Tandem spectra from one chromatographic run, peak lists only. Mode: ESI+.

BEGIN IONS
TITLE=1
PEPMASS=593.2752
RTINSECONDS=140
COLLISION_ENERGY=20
405.2024 3
428.0975 1
433.1949 1
433.2467 4
446.2234 3
459.2363 1
460.2169 11
461.1647 2
461.2325 8
462.2353 5
463.2463 4
473.2362 2
474.2507 2
475.2329 2
476.2539 2
477.2462 1
487.1975 2
504.1949 1
504.2548 2
505.2307 3
519.2665 2
533.2487 29
534.2562 11
535.2382 1
551.9511 1
563.2552 1
565.2686 1
593.2740 100
END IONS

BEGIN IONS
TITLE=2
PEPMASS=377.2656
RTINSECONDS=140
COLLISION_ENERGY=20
222.8885 88
337.2994 100
END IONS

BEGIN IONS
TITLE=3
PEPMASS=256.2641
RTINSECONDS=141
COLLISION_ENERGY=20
111.0776 63
114.9456 49
137.0226 49
151.0740 49
158.1518 56
185.1915 100
END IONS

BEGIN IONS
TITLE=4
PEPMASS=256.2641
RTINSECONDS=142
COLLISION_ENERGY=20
114.9477 44
116.9620 100
130.1214 31
147.0831 31
END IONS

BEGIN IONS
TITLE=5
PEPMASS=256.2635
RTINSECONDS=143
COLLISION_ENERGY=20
102.0965 19
105.0689 11
115.9462 8
116.1137 11
130.1204 9
137.9658 9
144.1417 9
165.0759 17
167.1429 10
198.1098 8
243.8713 10
256.2604 100
END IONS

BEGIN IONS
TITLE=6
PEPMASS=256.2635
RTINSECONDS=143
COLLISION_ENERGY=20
105.0330 62
112.1134 36
113.9773 100
132.9601 26
144.1404 39
149.0204 29
175.1545 29
201.2008 80
242.1611 24
256.2673 75
END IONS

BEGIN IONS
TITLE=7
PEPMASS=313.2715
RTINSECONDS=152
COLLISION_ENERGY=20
109.0995 100
153.0708 86
249.1803 75
256.2520 93
END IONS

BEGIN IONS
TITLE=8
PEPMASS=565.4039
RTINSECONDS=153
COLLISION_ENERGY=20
105.0639 19
107.0899 26
117.0708 26
121.1095 19
125.0999 18
157.1109 19
157.1622 22
159.1106 26
161.0955 31
165.0869 36
165.0986 25
171.1227 37
173.1346 34
181.0966 35
181.1229 49
182.1919 31
184.0757 100
185.1315 20
203.1427 23
211.1419 19
221.1449 50
227.1703 19
243.1751 21
249.1678 29
263.1719 19
283.2007 46
298.1877 22
565.4085 43
END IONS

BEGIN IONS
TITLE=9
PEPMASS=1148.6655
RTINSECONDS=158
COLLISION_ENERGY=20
356.1649 80
357.1680 21
374.1760 33
469.2467 100
487.2568 57
570.2939 27
588.2927 42
588.3123 32
639.3144 23
657.3255 41
820.3976 31
821.4038 24
899.5974 19
979.6225 27
980.0938 28
980.1373 20
1015.1478 57
1015.6436 42
1016.1707 28
1042.4836 25
1058.2762 21
1071.6748 30
1072.1910 40
1072.6904 34
1073.1727 34
1128.7378 27
1142.9979 24
1148.6573 29
END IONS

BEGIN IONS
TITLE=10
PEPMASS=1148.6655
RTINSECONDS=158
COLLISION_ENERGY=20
356.1601 48
357.1650 18
374.1750 24
469.2483 100
487.2552 43
570.2997 17
588.2900 17
588.3156 15
589.3056 19
639.3125 23
657.3195 29
801.4604 18
820.3888 40
821.3955 15
944.6240 16
979.6138 23
980.1004 16
980.1414 21
985.4760 16
1015.1436 28
1015.6326 38
1016.1361 26
1071.6754 43
1072.1921 43
1072.6943 30
1128.2236 17
1128.7153 18
1143.3273 20
END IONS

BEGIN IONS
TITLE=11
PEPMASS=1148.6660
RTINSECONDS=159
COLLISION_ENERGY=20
356.1618 100
374.1753 61
469.2491 85
470.2426 24
487.2566 51
588.3007 44
588.3329 49
589.3164 27
639.2921 50
641.3193 45
657.3281 29
658.3340 22
659.3293 28
675.3408 22
820.3932 56
821.4141 54
822.3741 88
944.6092 38
979.6320 53
1015.1260 26
1015.6335 30
1016.1380 40
1017.1575 33
1058.6445 31
1071.7112 37
1072.1793 49
1072.6824 34
1128.7234 36
END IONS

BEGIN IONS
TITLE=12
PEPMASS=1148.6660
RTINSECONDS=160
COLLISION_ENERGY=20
279.6985 24
356.1543 61
356.1701 76
374.1683 34
469.2521 55
470.2364 32
470.2618 18
488.2701 33
588.2929 37
639.3255 19
657.3157 34
820.3678 26
820.4022 83
824.8240 34
837.0137 21
965.6088 22
979.6143 17
1015.1442 100
1015.6377 22
1016.1693 30
1043.5226 19
1071.6804 33
1072.1935 22
1072.4845 18
1072.6090 20
1072.7096 19
1137.3151 18
1143.6431 18
END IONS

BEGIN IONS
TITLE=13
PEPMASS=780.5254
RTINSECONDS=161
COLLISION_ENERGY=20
121.1035 10
133.1030 17
147.1203 10
160.1193 12
161.1360 7
175.1159 7
175.1487 7
219.1808 10
231.1796 15
241.2002 8
259.2077 16
259.2173 21
260.2121 9
275.1824 19
275.2101 14
276.2017 7
307.2287 100
308.2285 24
333.2365 13
335.2609 10
396.2756 10
565.4183 12
566.4178 8
582.3751 16
582.4386 25
583.4271 61
584.4403 33
624.4066 12
END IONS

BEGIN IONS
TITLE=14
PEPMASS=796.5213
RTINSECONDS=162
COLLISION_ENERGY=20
109.0608 11
119.0836 13
131.0785 11
133.1045 17
135.1135 11
145.0986 12
146.1160 9
147.1122 25
147.1200 9
159.1156 14
160.0219 9
161.1021 11
164.1115 10
184.0748 100
185.1272 13
213.1617 11
269.1784 15
307.2242 41
308.2335 12
351.2135 10
461.3151 13
463.5303 9
501.3405 24
581.4073 12
583.4243 65
584.4353 39
593.2580 9
599.4325 14
END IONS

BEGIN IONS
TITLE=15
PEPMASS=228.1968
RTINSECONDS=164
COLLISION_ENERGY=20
109.1040 39
119.0864 46
123.0766 36
123.1151 97
131.9057 32
149.1292 36
178.0673 100
END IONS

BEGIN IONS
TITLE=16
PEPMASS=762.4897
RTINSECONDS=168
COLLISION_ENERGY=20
111.0470 4
137.0565 7
137.0659 7
147.1152 4
159.1305 4
160.1453 5
163.1913 4
203.1815 10
231.1772 13
249.1876 9
277.1796 100
277.2038 6
278.1795 21
278.1914 9
279.1888 5
309.2089 7
320.2146 4
352.2331 8
589.4484 87
590.4470 38
591.4582 8
621.4705 78
622.4742 34
623.4730 19
730.4563 16
731.4835 7
732.4753 5
762.4943 47
END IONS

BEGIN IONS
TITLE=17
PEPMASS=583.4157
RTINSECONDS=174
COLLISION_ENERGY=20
107.0862 77
123.0817 34
133.1027 52
135.1181 40
143.0864 48
143.0953 32
145.1017 51
147.0886 39
151.0808 36
157.1055 47
159.1192 42
165.1018 40
173.1317 63
183.1174 57
204.1505 41
208.1438 34
209.1286 33
221.1328 43
221.1577 63
239.1844 31
253.1956 44
261.1757 94
267.2271 50
425.2688 44
431.2953 34
491.3283 71
491.3473 81
583.4099 100
END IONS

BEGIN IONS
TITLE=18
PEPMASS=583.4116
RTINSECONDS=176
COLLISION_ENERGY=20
109.0987 28
119.0848 54
121.1001 17
133.1044 42
147.1188 14
149.1365 15
157.1005 39
161.0907 41
161.1384 39
185.1284 18
195.1220 20
197.1346 21
203.1320 25
211.1463 22
221.1469 24
230.1717 72
272.1836 14
295.2123 16
301.1891 17
329.2267 23
349.2510 17
375.2753 100
376.2650 69
391.2724 28
491.3333 40
491.3572 23
509.3861 20
583.4037 57
END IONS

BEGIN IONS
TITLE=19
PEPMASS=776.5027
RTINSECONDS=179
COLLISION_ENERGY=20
111.1151 11
137.0649 23
145.1049 7
162.1398 8
177.1269 5
189.1260 5
221.1864 5
231.1853 9
249.1835 12
256.2161 6
270.2019 19
277.1607 16
277.1812 70
278.1782 10
346.2789 5
492.2159 6
589.4384 100
589.4790 11
590.4427 39
590.4689 13
623.3995 6
635.1843 21
635.4802 27
635.5230 7
636.4951 14
637.4800 7
730.4599 7
731.4615 5
END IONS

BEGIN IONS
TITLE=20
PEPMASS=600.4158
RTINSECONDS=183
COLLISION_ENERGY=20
105.0720 14
107.0872 24
109.1044 27
119.0879 33
121.1036 27
123.0827 15
133.1002 25
135.0814 19
143.0894 18
145.1050 37
147.1142 15
155.1072 14
157.0999 20
157.1078 14
159.1152 40
165.0921 39
169.1041 14
171.1162 46
173.1345 21
181.1218 16
183.1174 17
185.1337 18
195.1128 30
197.1307 24
199.1427 18
203.1413 20
221.1511 100
222.1619 15
END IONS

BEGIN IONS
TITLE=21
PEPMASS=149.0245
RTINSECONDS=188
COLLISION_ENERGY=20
100.9257 33
127.5114 100
145.7495 35
149.0274 37
END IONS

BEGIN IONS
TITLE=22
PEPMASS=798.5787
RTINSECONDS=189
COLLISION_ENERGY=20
113.1336 3
149.0249 100
150.0274 8
167.0359 35
168.0374 2
261.1454 3
279.1611 13
391.2394 4
391.2824 40
392.2776 7
392.2998 2
393.2928 2
END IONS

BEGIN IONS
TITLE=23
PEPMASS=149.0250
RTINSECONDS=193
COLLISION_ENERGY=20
108.0715 100
129.7765 100
END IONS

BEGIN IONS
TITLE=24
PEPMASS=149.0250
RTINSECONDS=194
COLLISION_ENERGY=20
104.0526 100
END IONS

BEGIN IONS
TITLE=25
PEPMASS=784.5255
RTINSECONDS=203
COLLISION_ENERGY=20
107.0867 3
119.0856 3
123.1056 2
157.1033 3
327.2488 3
331.2527 6
331.2682 5
335.2592 5
338.2879 2
352.2520 3
374.3076 4
381.3502 5
387.2963 12
388.2915 7
472.2754 2
587.4802 3
588.4841 3
589.4892 4
595.4748 100
596.4700 33
597.4594 4
612.4530 3
643.5089 27
643.5436 13
644.5190 5
644.5446 8
645.5455 3
651.8417 3
END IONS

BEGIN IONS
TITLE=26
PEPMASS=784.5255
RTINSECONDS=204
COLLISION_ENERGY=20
133.1066 6
135.1122 4
135.1216 4
159.0835 7
191.1810 26
192.1467 5
205.1704 5
213.1493 6
269.0283 5
331.2658 20
332.2587 8
335.2625 13
349.2622 10
350.2805 4
369.2863 6
387.2930 33
388.1972 4
388.2831 5
391.8120 6
399.2567 11
595.4622 100
596.4554 17
596.4816 40
643.4331 5
643.5015 20
643.5380 47
644.5248 14
645.5221 5
END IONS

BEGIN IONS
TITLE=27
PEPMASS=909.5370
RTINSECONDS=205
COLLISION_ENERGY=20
525.2178 2
553.2085 100
553.2604 4
554.2094 41
555.2095 16
556.2007 4
565.2635 3
570.9658 2
572.2245 4
613.2244 26
614.2122 6
614.2439 11
615.2230 3
631.2289 29
632.2421 13
633.2615 4
909.5259 5
END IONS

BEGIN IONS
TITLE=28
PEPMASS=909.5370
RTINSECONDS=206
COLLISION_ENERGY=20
436.7274 2
525.2071 5
553.0596 4
553.0912 4
553.1410 6
553.1777 50
553.2105 100
554.2119 51
555.1628 5
555.1882 7
555.2151 15
555.2339 6
571.2004 8
572.2199 3
585.2471 3
613.2116 31
613.2403 14
614.2219 7
614.2516 6
615.2275 4
631.2334 35
632.2179 4
632.2520 9
633.2109 8
633.2421 7
809.4443 5
909.5284 5
END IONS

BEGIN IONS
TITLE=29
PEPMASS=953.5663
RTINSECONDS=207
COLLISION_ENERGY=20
335.2539 3
556.1971 39
557.1981 23
558.1953 10
629.2269 100
630.2269 57
631.2245 29
632.2301 2
675.2582 20
676.2722 8
677.2566 4
953.5647 42
END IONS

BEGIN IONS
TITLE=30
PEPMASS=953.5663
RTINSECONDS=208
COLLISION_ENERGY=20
556.1537 3
556.1974 41
557.2003 20
558.1707 4
558.2012 8
617.2543 2
629.2212 100
630.2261 65
631.1059 3
631.2220 25
675.2685 20
676.2703 9
677.2591 4
908.5385 2
953.5623 46
END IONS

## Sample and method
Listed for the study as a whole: Arabidopsis thaliana, Oryza sativa, Solanum melongena, blank sample
Mass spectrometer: Waters XEVO-G2QTOF
Study: A lipidome atlas in MS-DIAL 4 (Plants study)
Accession: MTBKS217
